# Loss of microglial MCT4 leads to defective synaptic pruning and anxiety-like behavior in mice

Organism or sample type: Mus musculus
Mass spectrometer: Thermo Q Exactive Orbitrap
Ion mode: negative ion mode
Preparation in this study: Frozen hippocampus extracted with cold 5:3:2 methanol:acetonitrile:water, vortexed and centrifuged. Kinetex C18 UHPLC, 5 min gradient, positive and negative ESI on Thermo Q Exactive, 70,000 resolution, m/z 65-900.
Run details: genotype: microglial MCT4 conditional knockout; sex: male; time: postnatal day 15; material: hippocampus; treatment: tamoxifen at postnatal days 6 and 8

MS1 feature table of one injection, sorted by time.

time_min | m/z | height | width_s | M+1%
1.97 | 439.183 | 5.3e3 | 5 | -
1.97 | 497.128 | 4.2e3 | 7 | -
1.97 | 355.107 | 3.7e3 | 8 | -
1.98 | 323.223 | 8.7e4 | 3 | 25
1.98 | 136.890 | 7.1e4 | 14 | -
1.98 | 135.893 | 2.9e4 | 11 | -
1.98 | 446.170 | 2.6e4 | 15 | -
1.98 | 383.174 | 2.6e4 | 11 | 23
1.98 | 524.278 | 1.6e4 | 7 | 34
1.98 | 747.566 | 1.4e4 | 9 | 47
1.98 | 760.514 | 1.3e4 | 9 | 43
1.98 | 830.591 | 1.1e4 | 10 | 48
1.98 | 375.268 | 8.3e3 | 9 | -
1.98 | 299.186 | 8.3e3 | 2 | -
1.98 | 137.890 | 8.0e3 | 13 | -
1.98 | 500.278 | 7.4e3 | 11 | -
1.98 | 503.162 | 7.2e3 | 18 | -
1.98 | 828.575 | 3.4e3 | 7 | -
1.98 | 359.262 | 3.1e3 | 5 | -
1.99 | 405.268 | 9.3e4 | 2 | 20
1.99 | 878.498 | 4.5e4 | 9 | 53
1.99 | 762.563 | 6.3e3 | 7 | -
2.00 | 882.529 | 4.0e4 | 9 | -
2.00 | 854.497 | 2.0e4 | 8 | -
2.00 | 179.070 | 1.8e4 | 2 | -
2.00 | 786.529 | 1.0e4 | 9 | 42
2.00 | 801.940 | 5.6e3 | 6 | -
2.01 | 540.330 | 3.0e4 | 4 | 25
2.01 | 385.172 | 3.0e3 | 9 | -
2.01 | 153.091 | 3.0e3 | 3 | -
2.02 | 223.028 | 6.7e4 | 2 | -
2.02 | 554.346 | 2.8e4 | 4 | 25
2.02 | 700.528 | 5.8e3 | 13 | -
2.03 | 239.128 | 2.6e4 | 2 | -
2.03 | 883.532 | 2.4e4 | 10 | 34
2.03 | 243.196 | 8.1e3 | 2 | -
2.03 | 552.273 | 7.3e3 | 9 | -
2.03 | 241.180 | 6.9e3 | 12 | -
2.03 | 794.932 | 3.7e3 | 4 | -
2.03 | 99.044 | 3.3e3 | 4 | -
2.04 | 832.513 | 7.4e3 | 8 | 58
2.04 | 802.442 | 3.2e3 | 4 | -
2.05 | 169.122 | 4.8e3 | 3 | -
2.06 | 128.011 | 5.8e3 | 4 | -
2.06 | 311.223 | 5.3e3 | 5 | -
2.07 | 906.523 | 1.3e4 | 2 | -
2.08 | 473.218 | 2.7e4 | 3 | -
2.08 | 459.202 | 2.3e4 | 3 | -
2.08 | 701.534 | 3.2e3 | 4 | -
2.08 | 211.133 | 1.6e4 | 2 | -
2.08 | 855.502 | 1.5e4 | 3 | 58
2.08 | 255.196 | 5.2e3 | 6 | -
2.08 | 527.253 | 5.1e3 | 8 | -
2.08 | 389.254 | 4.2e3 | 8 | -
2.09 | 834.508 | 3.0e4 | 3 | 44
2.09 | 881.517 | 2.6e4 | 3 | -
2.09 | 313.238 | 8.9e3 | 2 | -
2.09 | 456.271 | 5.2e3 | 6 | -
2.10 | 128.011 | 1.2e4 | 2 | -
2.11 | 531.248 | 6.6e3 | 22 | -
2.11 | 388.297 | 4.5e3 | 8 | -
2.11 | 450.295 | 4.3e3 | 6 | -
2.12 | 580.360 | 5.3e3 | 4 | -
2.12 | 742.539 | 4.2e3 | 12 | -
2.12 | 123.066 | 3.3e3 | 4 | -
2.13 | 197.046 | 6.1e3 | 11 | -
2.13 | 139.050 | 3.6e3 | 5 | -
2.14 | 419.151 | 5.5e4 | 13 | 24
2.14 | 68.013 | 3.2e4 | 13 | -
2.14 | 97.039 | 2.8e4 | 21 | -
2.14 | 72.992 | 8.5e3 | 9 | -
2.14 | 367.224 | 4.8e3 | 9 | -
2.14 | 112.050 | 4.4e3 | 2 | -
2.14 | 205.072 | 1.4e4 | 19 | -
2.14 | 123.006 | 8.0e3 | 10 | -
2.14 | 837.506 | 7.9e3 | 2 | -
2.14 | 140.009 | 7.9e3 | 13 | -
2.14 | 407.283 | 5.8e3 | 19 | -
2.14 | 84.019 | 5.7e3 | 12 | -
2.14 | 92.032 | 5.5e3 | 10 | -
2.14 | 127.014 | 5.0e3 | 7 | -
2.14 | 397.254 | 4.8e3 | 7 | -
2.14 | 117.044 | 4.3e3 | 7 | -
2.14 | 110.043 | 3.8e3 | 5 | -
2.15 | 169.051 | 1.7e4 | 13 | -
2.15 | 129.032 | 1.3e4 | 8 | -
2.15 | 114.018 | 4.4e3 | 4 | -
2.16 | 159.030 | 6.8e4 | 5 | 8
2.16 | 132.019 | 5.6e4 | 7 | -
2.16 | 144.019 | 4.6e4 | 7 | -
2.16 | 142.015 | 4.4e4 | 5 | -
2.16 | 119.024 | 4.2e4 | 7 | -
2.16 | 156.030 | 3.8e4 | 8 | -
2.16 | 174.041 | 3.5e4 | 7 | -
2.16 | 171.030 | 2.7e4 | 7 | -
2.16 | 172.025 | 2.6e4 | 6 | -
2.16 | 146.046 | 2.5e4 | 13 | -
2.16 | 133.998 | 2.4e4 | 7 | -
2.16 | 168.030 | 2.4e4 | 5 | -
2.16 | 121.027 | 2.3e4 | 6 | -
